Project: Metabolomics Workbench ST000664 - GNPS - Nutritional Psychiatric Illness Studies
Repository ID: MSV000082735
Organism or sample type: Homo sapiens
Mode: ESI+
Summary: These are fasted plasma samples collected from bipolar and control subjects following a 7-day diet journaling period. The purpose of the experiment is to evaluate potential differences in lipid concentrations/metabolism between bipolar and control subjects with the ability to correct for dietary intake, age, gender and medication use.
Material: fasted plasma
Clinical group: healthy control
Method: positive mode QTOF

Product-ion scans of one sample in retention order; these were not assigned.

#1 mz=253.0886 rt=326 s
59.0633(41)
116.9686(68)
134.9791(5)
195.0368(100)
253.0917(9)

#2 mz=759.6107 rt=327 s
184.0727(33)
701.5555(100)

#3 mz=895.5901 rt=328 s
184.0733(19)
701.5563(100)
895.5880(15)

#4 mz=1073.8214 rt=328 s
540.4669(7)
664.4680(15)
723.5437(100)
724.5406(11)

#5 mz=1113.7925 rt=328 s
540.4714(7)
541.4569(7)
664.4620(13)
701.5458(8)
723.5378(90)
723.5842(7)
724.5472(43)
725.5388(7)
802.5056(6)
1082.7750(12)
1082.8116(8)
1113.7969(100)

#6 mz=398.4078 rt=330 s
59.0629(100)
340.3564(12)
398.4135(26)

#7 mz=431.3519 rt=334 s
116.9677(19)
151.0743(4)
163.1145(4)
164.1147(5)
165.0917(22)
166.0943(24)
167.0699(17)
167.0972(11)
177.0929(4)
195.0368(68)
205.1215(4)
237.0839(100)
403.3571(10)
413.3550(4)

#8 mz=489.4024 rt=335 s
59.0626(18)
167.0776(1)
195.0351(10)
237.0835(13)
253.0869(1)
294.9881(1)
295.1287(1)
295.1425(1)
397.2776(1)
431.1119(3)
431.3461(3)
431.3785(4)
454.3637(1)
489.4048(100)

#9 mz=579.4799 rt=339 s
59.0615(33)
195.0316(79)
385.2834(37)
429.3660(13)
445.3553(100)
564.4534(75)

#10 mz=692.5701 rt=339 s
184.0738(28)
185.0778(12)
186.0778(8)
187.0835(2)
328.9457(1)
692.5661(100)

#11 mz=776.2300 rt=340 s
184.0742(51)
185.0779(11)
281.0520(15)
355.0723(36)
371.1028(26)
429.0832(28)
445.1189(15)
503.1168(12)
519.1286(7)
593.4501(31)
717.4304(16)
717.4611(14)
749.5613(7)
776.2300(100)

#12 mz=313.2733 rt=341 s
57.0766(2)
59.0635(2)
91.0548(42)
95.0872(3)
149.0222(50)
205.0874(15)
239.0703(2)
257.2512(3)
313.2741(100)

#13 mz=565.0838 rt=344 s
195.0363(26)
310.9963(6)
329.0077(12)
371.0550(100)
565.0887(8)

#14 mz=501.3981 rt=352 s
117.0389(31)
199.1118(6)
341.3019(51)
397.0232(13)
483.3804(100)

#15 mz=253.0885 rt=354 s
59.0626(43)
116.9681(64)
134.9781(5)
195.0362(100)
253.0890(11)

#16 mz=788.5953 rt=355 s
184.0733(56)
603.5362(29)
647.5002(4)
730.5363(100)

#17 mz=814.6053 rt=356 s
184.0735(14)
756.5535(100)
814.6034(22)

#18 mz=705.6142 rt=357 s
184.0737(100)
185.0766(37)
186.0779(16)
687.5701(5)

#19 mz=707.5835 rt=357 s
184.0733(19)
185.0766(12)
186.0779(14)
187.0805(3)
689.5568(1)
704.5689(1)
705.5995(1)
707.5858(100)

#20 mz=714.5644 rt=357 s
184.0733(37)
542.4923(29)
666.4855(41)
703.5751(100)
714.5564(14)

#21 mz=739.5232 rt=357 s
59.0609(5)
184.0714(10)
185.0752(3)
542.4878(22)
598.4879(8)
666.4834(20)
703.5603(8)
704.5764(12)
725.5347(5)
725.5707(4)
739.5210(100)

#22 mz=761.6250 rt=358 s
184.0741(29)
703.5747(100)
761.6274(12)

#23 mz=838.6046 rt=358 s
184.0739(12)
780.5536(100)
838.6050(14)

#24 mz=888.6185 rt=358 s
184.0749(12)
830.5679(100)
888.6136(13)

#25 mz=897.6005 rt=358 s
184.0741(19)
703.5760(100)
897.6057(18)

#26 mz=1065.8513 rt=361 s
184.0730(14)
666.4814(12)
703.5728(100)
725.5544(69)
1065.8463(28)

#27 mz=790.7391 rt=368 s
184.0734(15)
369.3518(100)
404.3879(34)
607.4695(6)
649.5123(4)
782.5649(4)

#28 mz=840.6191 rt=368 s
184.0741(12)
782.5679(100)
840.6172(20)

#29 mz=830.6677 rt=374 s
184.0742(31)
625.5089(9)
645.4894(8)
646.4863(18)
647.4904(84)
770.4840(18)
771.4851(100)
772.5766(17)
828.5583(4)

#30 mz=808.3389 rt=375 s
184.0741(100)
185.0771(29)
186.0782(9)
805.9749(5)
